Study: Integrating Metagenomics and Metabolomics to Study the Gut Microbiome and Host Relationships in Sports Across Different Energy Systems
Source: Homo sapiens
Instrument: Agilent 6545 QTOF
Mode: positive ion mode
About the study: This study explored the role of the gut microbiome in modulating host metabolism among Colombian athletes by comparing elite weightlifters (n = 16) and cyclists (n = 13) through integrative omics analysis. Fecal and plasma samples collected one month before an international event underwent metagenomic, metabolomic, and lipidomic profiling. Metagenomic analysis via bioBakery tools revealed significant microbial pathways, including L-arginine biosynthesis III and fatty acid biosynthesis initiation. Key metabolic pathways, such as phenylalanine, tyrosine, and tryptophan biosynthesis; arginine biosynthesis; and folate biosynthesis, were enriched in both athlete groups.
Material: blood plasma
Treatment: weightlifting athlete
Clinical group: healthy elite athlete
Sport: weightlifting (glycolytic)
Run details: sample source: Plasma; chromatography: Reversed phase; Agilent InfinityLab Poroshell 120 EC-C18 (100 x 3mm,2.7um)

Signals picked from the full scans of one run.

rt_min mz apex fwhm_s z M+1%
10.20 584.263 5.0e3 4 - -
10.20 396.311 4.0e3 4 - -
10.20 102.091 1.7e3 10 - -
10.20 109.101 1.4e3 6 - -
10.21 104.107 6.9e3 5 1 10
10.21 119.086 6.6e3 5 - -
10.21 510.278 3.5e3 5 - -
10.21 606.260 3.5e3 3 - -
10.21 437.194 3.0e3 5 - -
10.21 567.226 2.9e3 4 - -
10.21 101.060 2.9e3 5 - -
10.21 568.233 2.1e3 4 - -
10.21 438.197 1.9e3 4 - -
10.21 506.265 1.9e3 4 - -
10.21 625.185 1.7e3 4 - -
10.21 111.045 1.6e3 5 - -
10.21 450.299 1.4e3 4 - -
10.23 184.074 8.1e3 5 - -
10.23 415.212 6.1e3 5 - -
10.23 453.169 1.3e3 4 - -
10.23 578.266 1.1e3 4 - -
10.25 429.301 2.5e3 4 - -
10.25 228.270 1.9e3 7 - -
10.26 106.086 6.8e3 4 - -
10.26 360.348 2.1e3 4 - -
10.28 272.295 5.4e3 5 1 26
10.28 209.154 1.4e3 4 - -
10.28 133.101 1.1e3 19 - -
10.31 357.278 2.2e3 4 - -
10.33 512.336 4.9e3 4 - -
10.33 282.281 2.5e3 7 - -
10.33 339.344 1.3e3 19 - -
10.34 476.277 1.8e3 4 - -
10.36 99.925 1.2e3 11 - -
10.39 540.305 2.2e3 4 - -
10.39 87.924 1.4e3 7 - -
10.41 382.272 2.4e3 6 1 35
10.41 284.295 1.3e3 8 - -
10.41 265.179 1.2e3 4 - -
10.44 564.306 2.8e3 4 - -
10.44 374.327 1.5e3 8 1 40
10.46 104.107 2.3e3 12 - -
10.46 641.239 1.2e3 6 - -
10.48 298.311 4.8e3 5 1 20
10.48 77.039 3.2e3 6 - -
10.48 235.206 1.9e3 69 - -
10.48 415.212 1.5e3 5 - -
10.48 105.043 1.5e3 8 - -
10.48 106.086 1.4e3 9 - -
10.48 140.068 1.4e3 18 - -
10.51 255.137 4.5e3 10 - -
10.51 194.118 4.2e3 95 - -
10.51 300.290 2.9e3 4 - -
10.53 258.279 6.5e3 6 1 19
10.53 509.336 2.6e3 4 - -
10.53 314.306 1.9e3 8 - -
10.53 296.295 1.2e3 10 - -
10.54 357.280 8.3e3 4 1 30
10.54 272.295 6.1e3 5 - -
10.54 229.086 2.7e3 4 - -
10.54 151.039 1.4e3 9 - -
10.56 306.121 1.8e3 4 - -
10.56 452.277 1.8e3 4 - -
10.56 121.101 1.3e3 19 - -
10.56 119.049 1.1e3 7 - -
10.58 256.300 5.6e3 6 1 27
10.58 327.100 1.7e3 6 - -
10.59 212.238 8.1e3 5 1 13
10.59 305.119 3.5e3 8 - -
10.59 332.317 2.4e3 4 - -
10.59 344.280 1.9e3 6 1 30
10.63 422.328 4.7e3 4 - -
10.63 242.286 1.6e3 5 - -
10.63 324.217 1.4e3 3 - -
10.63 117.935 1.3e3 17 - -
10.63 315.236 1.3e3 5 - -
10.64 516.307 7.4e3 4 1 20
10.64 184.073 6.8e3 6 - -
10.64 299.139 6.0e3 5 1 21
10.64 585.271 4.7e3 4 - -
10.64 104.107 4.2e3 8 - -
10.64 536.293 2.2e3 5 - -
10.64 632.277 2.1e3 4 - -
10.64 466.354 1.8e3 4 - -
10.64 583.214 1.5e3 8 - -
10.64 593.242 1.4e3 5 - -
10.64 222.113 1.4e3 7 - -
10.64 124.999 1.2e3 14 - -
10.64 651.200 1.2e3 7 - -
10.64 112.100 1.2e3 25 - -
10.66 584.263 3.4e3 4 - -
10.66 482.351 2.4e3 8 - -
10.67 281.051 8.0e3 4 - -
10.67 225.043 6.5e3 4 - -
10.67 297.083 2.4e3 4 - -
10.67 207.033 1.9e3 5 - -
10.67 128.951 1.5e3 10 - -
10.67 149.096 1.4e3 5 - -
10.69 209.012 1.9e3 4 - -
10.71 416.317 1.7e3 4 - -
